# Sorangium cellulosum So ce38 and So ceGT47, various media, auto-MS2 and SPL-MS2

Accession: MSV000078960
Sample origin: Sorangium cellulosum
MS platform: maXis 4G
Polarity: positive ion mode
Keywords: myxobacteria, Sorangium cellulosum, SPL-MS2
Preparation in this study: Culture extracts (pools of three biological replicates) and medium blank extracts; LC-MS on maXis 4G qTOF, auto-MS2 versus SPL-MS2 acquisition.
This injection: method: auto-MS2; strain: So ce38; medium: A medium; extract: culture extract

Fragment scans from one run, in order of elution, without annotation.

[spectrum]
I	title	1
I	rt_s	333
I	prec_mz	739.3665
# m/z int
568.2961 19
525.3378 25
498.2657 22
497.3427 23
476.7392 23
455.2126 42
413.2555 24
412.2541 100
385.1805 22
341.2169 69
299.1700 51
257.1235 29
227.1750 35
199.1808 37

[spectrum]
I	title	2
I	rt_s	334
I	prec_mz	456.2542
# m/z int
340.2585 4
295.2377 2
232.1729 3
231.1700 15
230.1581 2
229.1549 27
228.1776 14
227.1755 100
226.1197 3
213.1617 3
200.1822 9
199.1804 62
185.1648 3

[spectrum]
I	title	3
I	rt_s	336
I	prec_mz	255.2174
# m/z int
238.0575 5
237.0547 37
228.0740 11
227.0703 82
226.0629 4
211.0747 4
209.0601 6
200.0788 13
199.0756 100
197.0603 4
184.0518 5
182.0695 4
181.0647 23
171.0799 7

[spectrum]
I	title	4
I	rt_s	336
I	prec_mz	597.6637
# m/z int
482.3329 13
454.3374 13
384.2672 18
383.2638 63
369.2498 21
355.2699 17
271.1840 16
270.1809 100
256.0701 10
255.0661 35
227.1752 7
225.1597 15
215.1389 7
213.1595 7

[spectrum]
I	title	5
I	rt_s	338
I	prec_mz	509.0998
# m/z int
507.1027 4
491.2271 2
412.1856 3
344.1592 5
279.1713 2
257.1281 11
257.0692 3
256.0688 20
255.0650 100
247.1075 3
229.1327 5
229.1177 4
201.1384 8
201.1239 4

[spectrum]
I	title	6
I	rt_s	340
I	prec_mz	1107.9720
# m/z int
615.3862 9
571.3967 9
458.3683 14
457.3670 38
440.3590 38
439.3557 100
423.3617 10
422.3489 17
421.3452 64
403.3336 8
381.3135 10
295.1033 10
259.0820 9
163.0608 9

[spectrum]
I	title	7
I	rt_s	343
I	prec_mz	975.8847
# m/z int
633.3957 8
616.3876 7
615.3870 14
458.3695 43
457.3661 100
440.3583 36
439.3547 93
422.3475 15
421.3451 33
409.3433 9
381.3115 8
323.1328 12
263.1994 9
163.0605 10

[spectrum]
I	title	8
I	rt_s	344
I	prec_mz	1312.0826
# m/z int
651.4098 6
633.3961 6
615.3871 6
513.1406 6
458.3692 8
457.3670 6
439.3562 15
339.0886 10
338.1155 18
337.1123 92
325.1097 8
321.0798 13
175.0598 100
163.0567 6

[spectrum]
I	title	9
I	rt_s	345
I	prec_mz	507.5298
# m/z int
503.2208 4
398.2555 6
393.2007 10
392.1970 26
361.1926 11
360.1914 26
266.1900 4
264.1405 8
263.1389 42
246.1320 21
245.1283 100
218.1353 15
217.1330 85
189.1381 4

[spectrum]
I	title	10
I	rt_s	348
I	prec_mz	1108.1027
# m/z int
615.3867 11
597.3770 15
571.3973 10
553.3860 8
457.3657 23
440.3597 31
439.3559 100
423.3582 10
422.3480 23
421.3455 55
381.3138 9
339.0926 10
321.0811 12
163.0607 7

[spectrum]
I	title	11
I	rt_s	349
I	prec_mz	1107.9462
# m/z int
615.3873 12
597.3766 13
589.4078 12
571.3967 9
507.2559 14
501.5523 8
457.3664 21
440.3592 33
439.3552 100
423.3565 9
422.3477 21
421.3453 60
403.3344 8
321.0803 10

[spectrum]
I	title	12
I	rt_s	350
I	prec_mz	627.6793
# m/z int
513.3456 9
512.3429 16
494.3338 7
484.3495 11
400.2623 20
399.2589 100
381.2469 11
371.2638 17
328.2222 38
311.2142 12
310.2123 45
286.1749 35
229.1552 9
215.1392 28

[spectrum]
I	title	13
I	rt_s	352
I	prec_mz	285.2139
# m/z int
271.0553 12
270.0524 100
257.0798 3
253.0494 4
243.0609 5
242.0575 32
229.0862 15
225.0549 15
214.0626 3
197.0601 7
196.0518 2
186.0691 2
169.0642 2
167.0340 2

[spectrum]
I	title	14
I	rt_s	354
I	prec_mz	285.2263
# m/z int
272.0578 3
271.0566 16
270.0524 100
257.0795 5
253.0485 6
243.0621 4
242.0571 38
229.0862 19
226.0623 3
225.0548 19
214.0631 3
213.0533 3
197.0587 4
196.0509 4

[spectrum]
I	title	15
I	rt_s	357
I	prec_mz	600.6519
# m/z int
563.2065 9
546.1859 10
515.2091 8
514.2522 9
416.1411 12
391.1591 12
375.2018 7
346.1354 7
301.1139 6
262.1162 7
244.0927 6
233.1671 6
214.1273 17
213.1237 100

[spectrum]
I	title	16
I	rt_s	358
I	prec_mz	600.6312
# m/z int
563.2104 8
517.1950 7
507.5609 7
501.8904 10
501.5519 9
500.8909 13
498.1815 7
416.1406 9
326.2060 7
272.1228 7
262.1187 8
217.0975 8
214.1251 9
213.1232 100

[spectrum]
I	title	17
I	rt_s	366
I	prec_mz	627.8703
# m/z int
519.7700 9
519.2668 15
510.2341 8
413.2745 13
329.2676 20
311.2550 8
310.2107 12
301.1959 22
300.1907 100
255.2321 8
229.1799 8
227.1021 12
215.1384 10
169.0977 10

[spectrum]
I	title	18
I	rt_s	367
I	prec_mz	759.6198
# m/z int
751.8177 64
751.3210 71
750.8200 100
750.3204 98
749.8224 60
742.3102 35
638.3481 43
555.3130 67
427.2182 39
425.2856 49
309.1444 43
243.9923 38
230.1130 50
212.1037 38

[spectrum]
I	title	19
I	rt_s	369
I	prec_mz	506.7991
# m/z int
501.5588 45
445.2383 75
425.2879 82
330.1269 60
317.1464 66
286.1033 75
243.9923 46
217.9946 65
217.0829 66
215.9969 100
212.1394 51
212.1034 51
198.1131 81
189.0878 57

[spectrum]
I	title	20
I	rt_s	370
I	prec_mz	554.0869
# m/z int
469.2383 27
390.2025 28
356.1556 48
338.1446 24
267.1091 39
249.1238 49
249.0990 19
243.1342 36
231.1124 29
227.1138 100
221.1286 77
215.1391 25
187.1439 24
176.1075 22

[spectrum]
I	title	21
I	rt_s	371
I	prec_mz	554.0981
# m/z int
469.2401 25
390.2008 32
356.1559 45
344.1918 23
338.1457 31
277.1175 20
267.1090 27
249.1230 56
243.1343 33
231.1143 37
227.1138 100
221.1285 68
215.1386 30
187.1447 20

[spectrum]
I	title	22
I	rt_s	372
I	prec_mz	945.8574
# m/z int
615.3899 8
597.3776 18
571.3983 16
458.3715 11
457.3674 15
441.3639 14
440.3590 31
439.3559 100
423.3560 18
422.3484 22
421.3455 75
409.3471 8
403.3356 8
381.3112 20

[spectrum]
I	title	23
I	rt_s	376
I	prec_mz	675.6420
# m/z int
544.2720 7
473.2370 5
448.2640 7
447.2586 27
388.1482 9
376.1851 13
344.1957 6
316.1653 6
301.1956 22
300.1914 100
245.1293 6
229.1177 12
201.1231 4
169.0968 10

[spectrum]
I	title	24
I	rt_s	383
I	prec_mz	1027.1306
# m/z int
822.5070 12
752.4738 9
751.4697 19
729.3931 8
652.4017 10
632.3284 8
631.3259 32
630.3228 100
426.2333 23
397.2792 12
369.2843 6
355.1963 15
327.2018 6
298.2122 22

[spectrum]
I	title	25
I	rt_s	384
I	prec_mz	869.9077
# m/z int
646.2897 18
630.3189 20
607.7985 14
607.2957 22
525.3384 49
518.2339 21
497.3450 21
455.2126 14
413.2570 27
412.2542 100
367.2349 13
341.2173 44
299.1710 38
199.1810 16

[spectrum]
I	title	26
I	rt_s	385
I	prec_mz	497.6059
# m/z int
365.2904 10
347.2788 12
330.2712 16
329.2676 67
312.2610 13
311.2573 66
259.1903 15
255.2317 70
243.1951 20
241.1805 12
238.2253 24
237.2213 100
229.1798 42
219.2110 76

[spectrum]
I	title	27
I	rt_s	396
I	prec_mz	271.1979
# m/z int
254.0536 12
253.0494 40
244.0677 18
243.0651 84
229.0479 6
228.0411 9
225.0549 8
216.0746 10
215.0702 100
200.0468 6
197.0595 16
187.0763 7
169.0643 5
153.0190 14

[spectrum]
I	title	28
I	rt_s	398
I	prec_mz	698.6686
# m/z int
456.2800 7
429.0388 9
356.2173 9
344.1989 13
343.1970 100
326.1716 13
310.1739 8
271.0584 20
246.1440 13
243.1335 17
229.1610 6
228.1584 12
225.1224 15
212.1026 14

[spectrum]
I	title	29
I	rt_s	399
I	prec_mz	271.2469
# m/z int
254.0523 11
253.0497 51
244.0679 15
243.0652 100
229.0501 6
225.0537 9
216.0737 18
215.0703 95
201.0541 7
198.0625 5
197.0600 20
187.0754 10
169.0641 6
153.0194 14

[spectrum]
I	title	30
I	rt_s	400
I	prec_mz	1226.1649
# m/z int
1222.9968 38
1221.9933 100
467.2073 8
454.1944 8
453.1964 16
439.1786 22
321.1546 38
307.1389 19
293.1230 22
289.1284 9
271.1170 30
257.1009 12
253.1078 8
239.0890 10
